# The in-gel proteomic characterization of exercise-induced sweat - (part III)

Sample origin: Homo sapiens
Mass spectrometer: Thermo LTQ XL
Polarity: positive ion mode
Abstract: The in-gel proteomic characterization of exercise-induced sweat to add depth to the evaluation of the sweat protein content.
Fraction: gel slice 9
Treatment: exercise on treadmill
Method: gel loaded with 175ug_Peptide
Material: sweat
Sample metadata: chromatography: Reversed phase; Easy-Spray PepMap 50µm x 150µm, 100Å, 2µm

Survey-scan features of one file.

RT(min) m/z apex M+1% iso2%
20.60 601.367 3.6e4 - -
20.60 740.369 2.2e4 - -
20.60 539.287 2.1e4 - -
20.60 1126.488 1.3e4 66 -
20.60 639.314 1.3e4 25 -
20.74 425.237 1.1e4 - -
20.89 555.308 1.1e4 - -
21.04 1110.493 1.2e4 55 -
21.19 698.370 4.0e4 - -
21.34 676.388 9.1e4 26 -
21.34 631.388 1.6e4 - -
21.34 714.335 1.4e4 - -
21.34 730.307 9.3e3 35 -
22.81 701.330 3.4e4 23 -
22.96 1045.565 1.9e5 50 14
22.96 758.416 8.3e4 28 3
22.96 661.363 8.1e4 25 -
22.96 932.480 4.0e4 - -
22.96 590.326 3.9e4 - -
22.96 1067.547 3.7e4 60 -
22.96 781.428 2.8e4 40 -
22.96 484.068 2.8e4 15 15
22.96 845.448 2.7e4 40 -
22.96 489.278 2.7e4 28 -
22.96 359.168 2.4e4 - -
22.96 376.194 1.7e4 - -
23.42 443.041 2.4e5 11 -
23.42 700.326 1.1e5 - -
23.42 1109.461 1.0e5 51 10
23.42 1131.444 2.0e4 - -
23.42 475.288 1.2e4 - -
23.87 445.037 3.9e4 - -
23.87 474.978 2.1e4 - -
23.95 445.017 1.3e4 - -
24.13 466.999 1.2e4 - -
24.29 459.006 1.6e4 - -
24.42 421.059 2.9e4 9 -
24.48 350.009 1.3e4 - -
24.63 1081.554 1.5e5 51 13
24.63 1103.536 4.4e4 48 18
24.63 867.421 3.9e4 - -
24.63 366.130 2.2e4 - -
24.63 480.173 2.2e4 - -
24.63 1135.473 2.1e4 65 31
24.63 1119.501 1.6e4 62 -
24.63 1125.518 1.2e4 - -
24.63 502.299 1.0e4 - -
24.63 1157.453 9.7e3 69 -
25.08 648.408 4.6e4 - -
25.08 670.390 1.7e4 - -
25.08 874.500 1.3e4 48 -
25.38 864.492 3.3e5 34 7
25.38 472.288 2.6e5 19 -
25.38 672.404 1.7e5 25 3
25.38 571.356 1.2e5 29 -
25.38 886.474 6.8e4 41 -
25.38 866.468 6.6e4 33 -
25.38 836.431 4.1e4 32 -
25.38 359.193 3.8e4 - -
25.38 368.230 3.6e4 - -
25.38 828.402 2.7e4 - -
25.38 806.420 2.7e4 - -
25.38 822.442 2.1e4 - -
25.38 725.431 1.7e4 36 -
25.38 917.403 1.7e4 - -
25.38 918.411 1.6e4 - -
25.38 874.385 1.5e4 - -
25.38 908.456 1.3e4 - -
25.38 628.378 1.1e4 - -
25.38 454.277 9.8e3 - -
25.38 932.405 9.7e3 - -
25.53 842.510 2.2e6 47 10
25.53 385.256 6.4e4 17 -
25.53 895.421 5.2e4 74 19
25.53 802.431 2.4e4 - -
25.53 631.389 1.4e4 - -
25.53 852.403 1.4e4 - -
25.53 355.234 9.4e3 - -
25.68 1115.575 4.9e5 54 18
25.68 782.441 4.8e5 37 7
25.68 685.388 4.3e5 29 -
25.68 395.193 2.9e5 19 -
25.68 397.208 1.6e5 16 -
25.68 494.261 1.5e5 25 3
25.68 367.198 1.2e5 - -
25.68 466.266 1.2e5 19 -
25.68 369.214 1.1e5 - -
25.68 565.298 9.9e4 31 5
25.68 1137.557 9.7e4 52 -
25.68 468.245 9.6e4 - -
25.68 459.293 8.0e4 - -
25.68 853.478 8.0e4 35 9
25.68 388.256 7.9e4 16 -
25.68 391.724 7.0e4 33 -
25.68 968.506 6.8e4 48 -
25.68 588.335 5.5e4 - -
25.68 537.303 4.2e4 - -
25.68 440.251 3.6e4 - -
25.68 1169.493 3.5e4 38 23
25.68 1139.534 3.3e4 53 20
25.68 558.290 2.4e4 67 -
25.68 466.230 2.3e4 - -
25.68 1207.440 2.3e4 - -
25.68 1192.476 2.3e4 - -
25.68 1159.539 2.3e4 - -
25.68 539.282 2.2e4 32 -
25.68 608.340 1.9e4 - -
25.68 1154.525 1.9e4 - -
25.68 431.193 1.8e4 - -
25.68 1175.504 1.6e4 - -
25.68 875.460 1.4e4 - -
25.68 1213.458 1.4e4 - -
25.68 728.325 1.4e4 - -
25.68 1168.484 1.3e4 - -
25.68 1162.520 1.2e4 - -
25.68 804.423 1.2e4 - -
25.68 637.339 1.1e4 - -
25.68 440.732 1.1e4 - -
25.68 577.264 1.0e4 - -
25.68 654.346 1.0e4 - -
25.83 1023.475 2.0e4 71 -
25.83 511.287 1.4e4 - -
25.98 870.505 1.1e4 - -
25.98 570.269 1.0e4 - -
26.27 743.441 1.7e5 31 -
26.27 733.388 1.8e4 - -
26.27 870.541 1.7e4 47 -
26.57 475.013 1.5e4 - -
26.57 822.411 1.2e4 - -
26.57 627.820 1.1e4 - -
26.57 480.220 1.1e4 - -
26.86 704.383 3.1e4 - -
26.86 595.038 2.2e4 - -
26.86 427.303 9.6e3 18 -
27.46 798.436 1.2e4 - -
27.80 699.405 9.4e3 - -
27.88 500.355 3.3e4 - -
27.88 688.388 2.7e4 31 -
27.88 401.240 1.4e4 - -
27.88 387.272 1.1e4 - -
28.02 637.415 1.5e4 - -
28.31 1115.449 2.7e4 35 -
28.41 1093.467 1.1e5 52 16
28.55 370.105 9.4e3 - -
30.18 730.386 1.2e5 73 -
30.18 414.235 8.3e4 16 -
30.18 485.272 7.2e4 19 -
30.18 390.235 4.5e4 13 -
30.18 372.188 4.0e4 17 -
30.18 1161.565 3.6e4 58 -
30.18 358.161 2.6e4 8 -
30.18 876.432 2.5e4 46 36
30.18 519.278 2.4e4 - -
30.18 443.262 2.2e4 - -
30.18 828.411 1.9e4 29 -
30.18 747.389 1.8e4 - -
30.18 584.341 1.7e4 - -
30.18 975.501 1.5e4 - -
30.18 1046.538 1.4e4 55 -
30.18 457.277 1.4e4 - -
30.18 632.362 1.3e4 - -
30.18 396.224 1.3e4 - -
30.18 556.346 1.2e4 - -
30.18 386.240 1.1e4 - -
30.18 1459.765 9.3e3 - -
30.79 704.091 1.1e4 - -
31.01 411.224 2.4e4 - -
31.01 798.473 1.8e4 - -
31.01 1097.564 1.7e4 53 16
31.01 1131.607 1.1e4 - -
31.17 1002.585 6.6e4 46 -
31.17 1024.566 1.0e4 - -
31.31 876.432 1.8e5 32 9
31.31 1161.565 1.4e5 54 17
31.31 647.325 1.3e5 29 -
31.31 669.307 7.5e4 26 -
31.31 747.389 7.5e4 29 -
31.31 390.235 7.2e4 13 -
31.31 358.161 6.2e4 10 -
31.31 443.214 3.7e4 - -
31.31 519.278 3.7e4 21 -
31.31 975.501 3.7e4 49 17
31.31 632.362 3.0e4 - -
31.31 433.230 2.8e4 - -
31.31 487.204 2.5e4 - -
31.31 685.272 2.3e4 30 -
31.31 556.225 2.3e4 - -
31.31 858.421 1.9e4 27 -
31.31 574.236 1.8e4 - -
31.31 701.245 1.6e4 22 -
31.31 693.265 1.6e4 - -
31.31 427.183 1.4e4 - -
31.31 1183.548 1.3e4 82 -
31.31 581.285 1.3e4 - -
31.31 691.289 1.2e4 - -
31.31 445.193 1.2e4 - -
31.31 530.210 1.1e4 - -
31.31 415.182 1.0e4 - -
31.31 700.237 9.4e3 - -
31.31 1185.524 9.3e3 - -
32.22 881.935 1.3e4 - -
32.53 369.152 9.7e3 - -
32.63 409.036 1.0e4 - -
32.74 581.341 1.2e4 36 -
32.97 677.355 2.5e5 77 -
32.97 480.220 1.9e5 - -
32.97 822.411 1.8e5 - -
32.97 352.162 9.4e4 - -
32.97 365.194 8.2e4 - -
32.97 595.284 8.1e4 - -
32.97 921.480 7.2e4 - -
32.97 1149.592 3.3e4 65 -
32.97 551.294 2.6e4 - -
32.97 989.516 2.3e4 - -
32.97 480.257 2.3e4 - -
32.97 408.236 2.1e4 - -
32.97 369.189 1.8e4 - -
32.97 668.349 1.4e4 - -
32.97 870.505 1.4e4 - -
32.97 695.356 1.4e4 - -
32.97 804.401 1.3e4 - -
32.97 666.357 1.3e4 - -
32.97 923.483 1.1e4 - -
32.97 433.230 1.1e4 - -
32.97 619.317 1.0e4 - -
32.97 451.230 9.8e3 - -
33.12 854.892 6.5e4 - -
33.74 1042.519 1.1e4 - -
33.89 1020.537 4.5e4 52 -
34.00 911.521 9.4e3 - -
34.41 894.468 1.5e6 90 -
34.41 1002.511 1.4e6 47 12
34.41 1131.554 8.9e5 55 17
34.41 1230.623 7.0e5 57 19
34.41 558.313 6.0e5 27 -
34.41 1359.665 5.2e5 63 23
34.41 657.382 4.0e5 26 -
34.41 786.425 3.8e5 34 -
34.41 1573.798 2.9e5 86 37
34.41 429.271 2.7e5 21 -
34.41 411.260 2.5e5 19 -
34.41 1472.750 2.1e5 81 33
34.41 905.459 2.1e5 61 -
34.41 489.267 1.4e5 - -
34.41 443.250 9.9e4 - -
34.41 401.167 9.9e4 - -
34.41 360.225 9.3e4 18 -
34.41 787.402 8.0e4 114 -
34.41 643.294 7.9e4 - -
34.41 572.293 7.5e4 - -
34.41 639.371 6.9e4 - -
34.41 540.303 6.7e4 - -
34.41 916.450 6.1e4 72 -
34.41 1788.932 5.9e4 - -
34.41 913.442 5.9e4 76 -
34.41 768.415 5.7e4 - -
34.41 602.351 5.2e4 - -
34.41 921.427 5.1e4 100 -
34.41 703.399 5.0e4 - -
34.41 924.433 5.0e4 - -
34.41 757.337 4.7e4 - -
34.41 401.276 4.6e4 - -
34.41 1341.655 4.4e4 34 -
34.41 514.251 4.2e4 - -
34.41 932.417 4.1e4 - -
34.41 856.406 4.0e4 - -
34.41 544.298 4.0e4 - -
34.41 906.948 4.0e4 - -
34.41 818.426 3.6e4 - -
34.41 445.229 3.1e4 - -
34.41 358.161 3.1e4 - -
34.41 885.965 3.0e4 - -
34.41 471.245 2.8e4 - -
34.41 917.941 2.7e4 - -
34.41 530.209 2.7e4 - -
34.41 512.199 2.6e4 - -
34.41 984.500 1.9e4 - -
34.41 526.287 1.9e4 - -
34.41 985.485 1.9e4 - -
34.41 772.336 1.4e4 - -
34.72 779.368 1.8e6 31 -
34.72 878.437 1.7e6 44 -
34.72 971.614 1.5e6 51 -
34.72 551.257 7.4e5 - -
34.72 991.521 5.1e5 - -
34.72 1107.059 4.9e5 - -
34.72 664.341 3.4e5 - -
34.72 480.220 1.9e5 23 -
34.72 921.487 9.6e4 - -
34.72 385.245 8.4e4 - -
34.72 1133.518 5.9e4 - -
34.72 579.288 5.3e4 21 -
34.72 761.358 5.0e4 - -
34.72 707.384 5.0e4 14 -
34.72 394.136 4.4e4 - -
34.72 365.193 4.0e4 - -
34.72 1132.512 2.8e4 - -
34.72 1185.555 2.6e4 - -
34.72 514.287 2.3e4 - -
34.72 613.356 2.3e4 - -
34.72 574.298 1.9e4 - -
34.72 442.230 1.5e4 - -
34.72 472.256 1.1e4 - -
34.72 408.236 1.1e4 - -
34.87 418.248 2.3e4 - -
34.87 551.293 1.5e4 - -
34.87 1149.591 1.2e4 - -
35.02 788.431 4.1e4 34 -
35.02 1124.556 2.1e4 - -
35.02 1216.596 1.4e4 - -
35.02 1089.542 1.2e4 - -
35.17 807.400 9.3e3 - -
35.33 777.389 1.2e5 35 -
35.33 897.911 1.2e5 81 -
35.33 890.473 7.0e4 36 -
35.33 690.357 4.0e4 - -
35.33 1003.558 3.0e4 72 -
35.33 447.256 2.5e4 - -
35.33 905.350 2.1e4 - -
35.33 792.266 1.8e4 - -
35.64 901.476 1.8e4 - -
35.64 1373.680 1.2e4 - -
35.79 1145.570 1.6e4 - -
35.79 545.015 1.0e4 - -
35.94 1016.527 1.1e4 44 -
36.54 977.498 3.1e4 - -
36.54 1090.582 1.8e4 - -
36.70 1420.672 3.0e4 78 28
36.70 1548.731 2.5e4 - -
36.70 774.868 1.5e4 - -
36.70 848.403 1.4e4 47 -
36.70 1292.632 1.4e4 - -
37.30 908.484 1.0e4 - -
37.45 961.966 8.6e4 94 -
37.45 389.182 1.6e4 - -
37.45 375.203 1.4e4 - -
37.45 903.185 9.3e3 - -
37.76 961.503 3.1e5 41 -
37.76 1074.587 1.3e5 - -
37.76 458.188 1.3e5 20 -
37.76 994.511 1.1e5 45 -
37.76 1108.554 1.0e5 51 13
37.76 465.282 8.5e4 - -
37.76 823.447 7.6e4 46 -
37.76 1209.602 7.2e4 68 -
37.76 676.378 6.9e4 - -
37.76 1175.635 5.9e4 58 -
37.76 937.490 5.7e4 - -
37.76 373.281 5.6e4 - -
37.76 437.287 5.1e4 - -
37.76 795.451 3.5e4 - -
37.76 589.229 2.9e4 - -
37.76 1191.591 2.6e4 - -
37.76 352.198 2.2e4 - -
37.76 559.236 2.1e4 - -
37.76 505.325 1.7e4 - -
37.76 848.905 1.3e4 - -
37.76 360.159 1.0e4 - -
38.99 779.953 1.0e4 - -
39.14 480.220 5.4e4 - -
39.14 1109.537 1.8e4 59 -
39.14 365.194 1.5e4 - -
39.14 1210.583 1.4e4 - -
39.29 1106.064 1.4e4 - -
39.45 1111.568 2.5e4 - -
39.45 1111.067 1.0e4 - -
40.08 1486.769 6.8e4 73 -
40.08 969.468 2.1e4 - -
40.08 369.177 9.8e3 - -
40.24 760.409 1.5e5 29 -
40.24 629.314 3.5e4 - -
40.24 611.303 3.0e4 26 -
40.24 782.391 2.6e4 - -
40.24 443.213 2.3e4 - -
40.24 512.234 2.2e4 - -
40.24 1203.912 1.1e4 - -
40.55 1001.536 1.3e5 115 -
40.55 1187.675 1.0e5 46 -
40.55 932.480 9.9e4 34 -
40.55 772.945 6.4e4 - -
40.55 1058.078 6.1e4 100 -
40.55 937.490 5.5e4 47 13
40.55 1108.920 4.9e4 - -
40.55 1300.759 4.5e4 75 -
40.55 944.023 4.0e4 86 -
40.55 1414.847 2.4e4 - -
40.55 702.313 1.8e4 - -
40.55 596.299 1.8e4 39 -
40.55 1545.887 1.4e4 - -
40.55 359.169 1.3e4 - -
40.55 993.523 1.1e4 - -
40.55 648.383 1.0e4 - -
40.55 430.193 9.9e3 - -
40.55 882.386 9.7e3 - -
40.70 1008.544 1.5e5 129 -
40.70 1045.564 1.2e5 48 15
40.70 1108.554 1.2e5 58 19
40.70 1209.602 1.1e5 61 23
40.70 994.511 9.2e4 58 14
40.70 1201.691 8.4e4 56 16
